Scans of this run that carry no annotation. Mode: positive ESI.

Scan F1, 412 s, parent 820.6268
m/z & интенсивность \\
184.0728 & 18 \\
385.2748 & 4 \\
635.5851 & 8 \\
651.5316 & 35 \\
677.5491 & 5 \\
678.5538 & 12 \\
679.5556 & 100 \\
787.4542 & 5 \\
810.5967 & 4 \\
811.6003 & 7 \\
812.6087 & 7 \\

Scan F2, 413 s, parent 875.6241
m/z & интенсивность \\
651.5323 & 100 \\
774.5438 & 10 \\
787.5816 & 6 \\
788.6115 & 11 \\
875.6299 & 22 \\

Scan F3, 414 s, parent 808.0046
m/z & интенсивность \\
125.0001 & 4 \\
184.0739 & 100 \\
185.0754 & 16 \\
553.3400 & 3 \\
625.5080 & 7 \\
652.5331 & 15 \\
666.5458 & 14 \\
749.5021 & 6 \\
786.5966 & 19 \\
787.5931 & 13 \\
787.6173 & 8 \\

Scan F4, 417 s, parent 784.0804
m/z & интенсивность \\
125.0002 & 4 \\
184.0734 & 100 \\
185.0759 & 12 \\
628.5387 & 8 \\
642.5432 & 5 \\

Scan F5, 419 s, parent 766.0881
m/z & интенсивность \\
121.0973 & 5 \\
378.2797 & 44 \\
379.2863 & 31 \\
380.2789 & 6 \\
387.2915 & 100 \\
387.3115 & 9 \\
388.2704 & 9 \\
388.2966 & 85 \\
511.3276 & 41 \\
580.5060 & 7 \\
580.5587 & 22 \\
623.5398 & 23 \\
624.5374 & 80 \\
625.5262 & 30 \\
625.5599 & 11 \\
651.5223 & 27 \\
723.4868 & 4 \\
747.5824 & 4 \\

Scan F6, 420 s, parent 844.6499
m/z & интенсивность \\
184.0734 & 12 \\
604.5370 & 5 \\
659.5908 & 5 \\
745.5542 & 6 \\
786.5981 & 100 \\
844.6529 & 27 \\

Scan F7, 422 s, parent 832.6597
m/z & интенсивность \\
146.9818 & 5 \\
184.0722 & 24 \\
603.5313 & 6 \\
604.5395 & 10 \\
627.5391 & 6 \\
649.5162 & 100 \\
651.5246 & 5 \\
745.5821 & 6 \\
773.5082 & 94 \\
774.5955 & 40 \\
789.4644 & 6 \\

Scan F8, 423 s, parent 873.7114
m/z & интенсивность \\
184.0736 & 13 \\
774.5919 & 4 \\
786.5966 & 100 \\
814.4837 & 5 \\
815.6199 & 5 \\
873.7003 & 5 \\

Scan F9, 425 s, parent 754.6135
m/z & интенсивность \\
184.0705 & 6 \\
189.1637 & 4 \\
311.2917 & 24 \\
364.2574 & 18 \\
365.2685 & 44 \\
366.2661 & 34 \\
389.2855 & 4 \\
389.3031 & 34 \\
390.3097 & 99 \\
391.3124 & 75 \\
513.3093 & 7 \\
611.5329 & 14 \\
612.5272 & 17 \\
612.5718 & 8 \\
613.5448 & 100 \\
659.2173 & 5 \\
736.5486 & 25 \\
737.4866 & 12 \\

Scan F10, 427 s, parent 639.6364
m/z & интенсивность \\
88.1138 & 29 \\
264.2689 & 10 \\
534.5231 & 37 \\
552.5115 & 4 \\
552.5234 & 3 \\
552.5429 & 10 \\
622.2950 & 4 \\
622.3232 & 4 \\
622.4006 & 4 \\
639.6385 & 100 \\

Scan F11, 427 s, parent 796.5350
m/z & интенсивность \\
133.0849 & 12 \\
177.1073 & 4 \\
184.0733 & 65 \\
277.2163 & 19 \\
294.3089 & 17 \\
491.2717 & 7 \\
613.5291 & 4 \\
653.5472 & 4 \\
654.5255 & 4 \\
654.5698 & 13 \\
655.5576 & 100 \\
737.5275 & 41 \\
779.5048 & 54 \\
779.5281 & 28 \\

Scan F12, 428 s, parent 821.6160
m/z & интенсивность \\
124.9997 & 1 \\
184.0721 & 13 \\
185.0800 & 1 \\
186.0728 & 1 \\
186.0871 & 1 \\
385.2689 & 1 \\
624.5111 & 7 \\
763.5981 & 1 \\
763.6216 & 1 \\
776.5703 & 2 \\
818.9630 & 1 \\
821.6140 & 100 \\

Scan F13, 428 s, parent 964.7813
m/z & интенсивность \\
413.2709 & 22 \\
574.5163 & 100 \\
617.5228 & 7 \\
649.4889 & 3 \\
964.7877 & 36 \\

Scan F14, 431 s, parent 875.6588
m/z & интенсивность \\
368.1972 & 5 \\
385.2716 & 10 \\
392.2946 & 6 \\
635.5300 & 6 \\
776.5524 & 55 \\
814.5190 & 6 \\
815.5042 & 100 \\
816.5032 & 4 \\
875.6539 & 9 \\

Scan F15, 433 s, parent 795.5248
m/z & интенсивность \\
184.0728 & 8 \\
653.5504 & 12 \\
654.5507 & 100 \\

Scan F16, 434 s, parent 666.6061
m/z & интенсивность \\
88.1136 & 10 \\
89.0622 & 11 \\
159.0730 & 11 \\
160.0859 & 11 \\
216.1485 & 14 \\
271.2094 & 15 \\
278.2206 & 13 \\
504.2957 & 13 \\
536.3159 & 19 \\
550.2594 & 16 \\
551.5009 & 29 \\
567.2356 & 50 \\
568.2495 & 19 \\
568.2737 & 54 \\
606.3105 & 100 \\
624.3282 & 98 \\
649.4460 & 97 \\
666.6155 & 72 \\

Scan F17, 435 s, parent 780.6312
m/z & интенсивность \\
184.0730 & 10 \\
387.2894 & 32 \\
388.2921 & 59 \\
389.2969 & 38 \\
392.2911 & 17 \\
393.2958 & 25 \\
394.2987 & 13 \\
511.3033 & 5 \\
512.3026 & 4 \\
637.5559 & 6 \\
638.5572 & 10 \\
639.5587 & 100 \\
762.5641 & 4 \\

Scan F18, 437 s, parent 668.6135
m/z & интенсивность \\
283.2728 & 20 \\
311.2914 & 2 \\
311.3062 & 5 \\
668.6180 & 100 \\

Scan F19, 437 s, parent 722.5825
m/z & интенсивность \\
579.5346 & 11 \\
580.5373 & 20 \\
581.5410 & 100 \\

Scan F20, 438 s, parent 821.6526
m/z & интенсивность \\
184.0726 & 89 \\
185.0746 & 11 \\
579.5349 & 8 \\
680.5668 & 15 \\
720.5698 & 8 \\
722.5682 & 5 \\
758.4993 & 3 \\
762.6008 & 15 \\
763.6017 & 100 \\

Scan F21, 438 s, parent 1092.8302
m/z & интенсивность \\
184.0727 & 4 \\
429.3505 & 5 \\
429.3724 & 100 \\
762.6155 & 7 \\
790.0480 & 12 \\
790.5579 & 23 \\
790.5859 & 21 \\
1092.8278 & 77 \\

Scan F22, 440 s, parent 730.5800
m/z & интенсивность \\
95.0867 & 5 \\
184.0765 & 7 \\
294.3132 & 5 \\
307.3031 & 8 \\
337.2750 & 59 \\
338.2776 & 100 \\
339.2824 & 64 \\
392.2911 & 29 \\
392.3144 & 11 \\
393.3008 & 46 \\
394.2933 & 22 \\
394.3065 & 4 \\
461.2755 & 6 \\
461.2912 & 15 \\
462.2816 & 6 \\
581.5439 & 4 \\
588.5463 & 17 \\
589.5390 & 93 \\

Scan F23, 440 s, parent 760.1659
m/z & интенсивность \\
125.0005 & 6 \\
184.0727 & 100 \\
185.0809 & 6 \\
579.5477 & 5 \\
618.5538 & 4 \\

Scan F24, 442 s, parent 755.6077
m/z & интенсивность \\
126.0222 & 30 \\
177.1637 & 3 \\
337.2766 & 6 \\
365.3120 & 7 \\
390.2689 & 9 \\
392.3238 & 4 \\
410.2710 & 7 \\
418.3048 & 8 \\
545.5111 & 3 \\
560.3954 & 11 \\
613.5488 & 4 \\
613.5704 & 18 \\
614.5626 & 24 \\
738.5035 & 5 \\
738.5453 & 4 \\
738.5880 & 100 \\

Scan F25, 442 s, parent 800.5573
m/z & интенсивность \\
125.0020 & 5 \\
162.9568 & 6 \\
184.0739 & 100 \\
219.1823 & 3 \\
363.1988 & 4 \\
489.2417 & 11 \\
637.5674 & 5 \\
659.5302 & 11 \\
677.5428 & 6 \\
741.4641 & 17 \\
741.4907 & 16 \\
757.5161 & 49 \\
789.6216 & 13 \\

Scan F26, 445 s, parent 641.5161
m/z & интенсивность \\
311.2365 & 17 \\
313.2706 & 100 \\
385.2654 & 37 \\
641.5222 & 89 \\

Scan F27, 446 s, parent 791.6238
m/z & интенсивность \\
129.0655 & 1 \\
184.0731 & 18 \\
185.0787 & 6 \\
186.0777 & 3 \\
308.3276 & 1 \\
309.3420 & 1 \\
321.3098 & 1 \\
385.2708 & 17 \\
386.2784 & 18 \\
406.3072 & 9 \\
407.3096 & 7 \\
506.3506 & 2 \\
509.2751 & 1 \\
509.2978 & 1 \\
606.5620 & 1 \\
649.5593 & 2 \\
650.5509 & 12 \\
791.6176 & 100 \\

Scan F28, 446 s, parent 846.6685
m/z & интенсивность \\
184.0724 & 10 \\
661.6095 & 71 \\
787.4667 & 3 \\
788.6135 & 100 \\

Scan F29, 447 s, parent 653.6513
m/z & интенсивность \\
88.1131 & 35 \\
264.2596 & 7 \\
264.2729 & 2 \\
548.5466 & 29 \\
566.5417 & 3 \\
636.4422 & 10 \\
653.6524 & 100 \\

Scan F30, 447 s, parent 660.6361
m/z & интенсивность \\
199.1437 & 4 \\
294.2279 & 5 \\
308.2866 & 6 \\
308.3004 & 10 \\
312.2402 & 6 \\
313.2587 & 12 \\
313.2756 & 29 \\
314.2776 & 37 \\
315.2802 & 16 \\
337.2719 & 18 \\
339.2891 & 9 \\
353.3611 & 6 \\
363.2862 & 6 \\
386.2726 & 6 \\
387.2899 & 7 \\
625.5153 & 38 \\
643.5279 & 48 \\
660.6376 & 100 \\

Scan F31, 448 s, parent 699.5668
m/z & интенсивность \\
59.0634 & 6 \\
579.5378 & 100 \\
600.4597 & 3 \\
601.5197 & 98 \\
699.5698 & 90 \\

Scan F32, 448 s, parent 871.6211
m/z & интенсивность \\
143.0844 & 5 \\
184.0751 & 8 \\
219.1743 & 100 \\
221.1485 & 6 \\
233.1934 & 4 \\
715.5156 & 25 \\
715.5463 & 26 \\
784.5750 & 4 \\
786.6025 & 20 \\
788.6259 & 24 \\
798.5369 & 27 \\
811.5396 & 13 \\
811.6052 & 12 \\
813.6104 & 47 \\
813.6641 & 12 \\
854.5895 & 8 \\
854.6225 & 8 \\

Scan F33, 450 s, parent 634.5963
m/z & интенсивность \\
203.1785 & 6 \\
269.2265 & 9 \\
287.2379 & 16 \\
313.2739 & 100 \\
361.2746 & 17 \\
599.5025 & 16 \\
617.5150 & 36 \\
634.6038 & 3 \\

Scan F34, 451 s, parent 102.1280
m/z & интенсивность \\
58.0675 & 2 \\
60.0472 & 28 \\
60.0839 & 19 \\
102.1296 & 100 \\

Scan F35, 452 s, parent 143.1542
m/z & интенсивность \\
59.0638 & 12 \\
83.0516 & 3 \\
84.0786 & 3 \\
101.1079 & 19 \\
143.1561 & 100 \\

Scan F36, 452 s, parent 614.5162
m/z & интенсивность \\
83.0870 & 6 \\
91.0602 & 10 \\
100.1155 & 45 \\
315.2789 & 12 \\
356.0638 & 10 \\
357.0685 & 6 \\
357.0797 & 19 \\
358.0832 & 19 \\
359.0841 & 13 \\
489.0623 & 15 \\
579.5069 & 16 \\
614.5242 & 100 \\

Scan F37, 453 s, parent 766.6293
m/z & интенсивность \\
100.1166 & 13 \\
102.1273 & 8 \\
184.0747 & 6 \\
186.0820 & 7 \\
361.2713 & 31 \\
406.3107 & 23 \\
421.2759 & 20 \\
577.5132 & 14 \\
580.5393 & 10 \\
581.5535 & 17 \\
625.5123 & 31 \\
625.5256 & 7 \\
625.5449 & 12 \\
651.5049 & 18 \\
651.5363 & 74 \\
707.5065 & 8 \\
749.4916 & 30 \\
766.6255 & 100 \\

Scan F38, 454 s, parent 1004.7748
m/z & интенсивность \\
165.0905 & 4 \\
354.1665 & 3 \\
429.3742 & 100 \\
1004.7696 & 54 \\

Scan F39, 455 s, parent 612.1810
m/z & интенсивность \\
268.9925 & 6 \\
313.2751 & 40 \\
314.2764 & 48 \\
337.2743 & 35 \\
338.2696 & 15 \\
338.2843 & 25 \\
355.0807 & 6 \\
356.0738 & 12 \\
576.5045 & 100 \\
577.4959 & 30 \\
594.5289 & 4 \\

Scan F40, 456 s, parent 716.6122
m/z & интенсивность \\
601.5346 & 100 \\
609.2433 & 25 \\
609.2677 & 25 \\
716.6131 & 27 \\

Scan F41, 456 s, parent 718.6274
m/z & интенсивность \\
100.1137 & 15 \\
184.0746 & 22 \\
185.0849 & 1 \\
320.1905 & 7 \\
577.5073 & 19 \\
603.5266 & 10 \\
718.6332 & 100 \\

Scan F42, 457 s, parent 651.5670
m/z & интенсивность \\
59.0644 & 100 \\
59.0741 & 15 \\
534.5098 & 89 \\

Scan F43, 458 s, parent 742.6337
m/z & интенсивность \\
100.1151 & 18 \\
184.0657 & 4 \\
184.0771 & 19 \\
337.2697 & 6 \\
579.5340 & 15 \\
742.6233 & 100 \\

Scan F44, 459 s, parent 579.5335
m/z & интенсивность \\
57.0698 & 1 \\
579.5357 & 100 \\

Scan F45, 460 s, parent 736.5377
m/z & интенсивность \\
74.0977 & 6 \\
307.2964 & 5 \\
358.9756 & 5 \\
663.4464 & 7 \\
693.5353 & 18 \\
736.5349 & 100 \\

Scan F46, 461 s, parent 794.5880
m/z & интенсивность \\
132.1369 & 15 \\
197.0812 & 2 \\
653.5381 & 26 \\
653.5729 & 24 \\
699.2803 & 4 \\
794.5993 & 100 \\

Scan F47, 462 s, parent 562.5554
m/z & интенсивность \\
88.1136 & 25 \\
131.0708 & 9 \\
264.2664 & 3 \\
264.2761 & 9 \\
562.5579 & 100 \\

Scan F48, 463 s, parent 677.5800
m/z & интенсивность \\
59.0630 & 6 \\
59.0678 & 3 \\
579.5309 & 18 \\
677.5792 & 100 \\

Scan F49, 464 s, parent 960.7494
m/z & интенсивность \\
252.2754 & 3 \\
429.3783 & 87 \\
636.6579 & 3 \\
942.6965 & 7 \\
942.7311 & 9 \\
960.7400 & 100 \\

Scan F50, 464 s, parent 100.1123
m/z & интенсивность \\
53.0413 & 5 \\
55.0582 & 100 \\
83.0878 & 73 \\
100.1145 & 78 \\

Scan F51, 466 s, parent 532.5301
m/z & интенсивность \\
121.0638 & 10 \\
133.0851 & 15 \\
143.0131 & 6 \\
147.0842 & 9 \\
151.0968 & 13 \\
165.0912 & 12 \\
177.1102 & 5 \\
209.1193 & 6 \\
221.1332 & 8 \\
233.1886 & 22 \\
277.2159 & 31 \\
321.2312 & 6 \\
329.2142 & 13 \\
403.2342 & 32 \\
427.3083 & 5 \\
515.3564 & 100 \\
515.4099 & 33 \\
532.5343 & 36 \\

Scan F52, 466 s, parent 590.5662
m/z & интенсивность \\
195.1219 & 3 \\
235.1133 & 13 \\
277.2191 & 18 \\
310.3015 & 19 \\
573.3511 & 16 \\
590.5683 & 100 \\

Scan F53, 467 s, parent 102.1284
m/z & интенсивность \\
58.0694 & 1 \\
60.0477 & 15 \\
60.0839 & 19 \\
102.1298 & 100 \\

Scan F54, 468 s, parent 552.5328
m/z & интенсивность \\
264.2660 & 100 \\
264.2878 & 10 \\
282.2802 & 28 \\
534.5281 & 76 \\

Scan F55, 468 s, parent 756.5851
m/z & интенсивность \\
100.1132 & 3 \\
184.0719 & 7 \\
219.1732 & 1 \\
320.1199 & 4 \\
337.2697 & 18 \\
339.2900 & 5 \\
365.2870 & 1 \\
365.3086 & 6 \\
367.3347 & 4 \\
392.2909 & 4 \\
418.3054 & 3 \\
420.3054 & 3 \\
615.5522 & 7 \\
738.5941 & 5 \\
756.5754 & 100 \\

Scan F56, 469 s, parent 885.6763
m/z & интенсивность \\
59.0610 & 11 \\
134.0919 & 13 \\
265.2610 & 14 \\
464.3475 & 42 \\
624.6199 & 28 \\
727.5255 & 30 \\
736.5166 & 23 \\
743.5256 & 15 \\
767.6722 & 38 \\
768.6632 & 100 \\
768.6910 & 23 \\
785.6661 & 12 \\
786.6539 & 31 \\
809.6660 & 24 \\
832.6755 & 68 \\
868.5570 & 33 \\

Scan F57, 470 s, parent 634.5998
m/z & интенсивность \\
165.0876 & 6 \\
233.1986 & 7 \\
634.6024 & 100 \\

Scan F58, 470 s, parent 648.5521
m/z & интенсивность \\
264.2725 & 24 \\
269.2300 & 10 \\
327.2859 & 38 \\
630.6209 & 100 \\

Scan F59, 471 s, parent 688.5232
m/z & интенсивность \\
165.0858 & 5 \\
219.1777 & 6 \\
313.2459 & 7 \\
688.5288 & 100 \\

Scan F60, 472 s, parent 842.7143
m/z & интенсивность \\
59.0636 & 8 \\
184.0721 & 6 \\
496.4155 & 5 \\
604.5754 & 3 \\
657.5765 & 4 \\
739.4374 & 10 \\
766.6421 & 16 \\
766.6652 & 4 \\
766.6758 & 6 \\
782.5463 & 3 \\
783.5139 & 15 \\
783.5663 & 15 \\
784.5815 & 21 \\
784.6699 & 4 \\
825.5284 & 6 \\
825.5552 & 10 \\
834.0838 & 6 \\
842.7178 & 100 \\

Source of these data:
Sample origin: Rattus norvegicus
Material: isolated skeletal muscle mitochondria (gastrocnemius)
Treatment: 10 minutes exercise
Strain: low capacity runner (LCR)
Method: positive mode
Data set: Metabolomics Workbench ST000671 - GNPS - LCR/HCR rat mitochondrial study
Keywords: Metabolomics Workbench, ST000671, MS analysis
Accession: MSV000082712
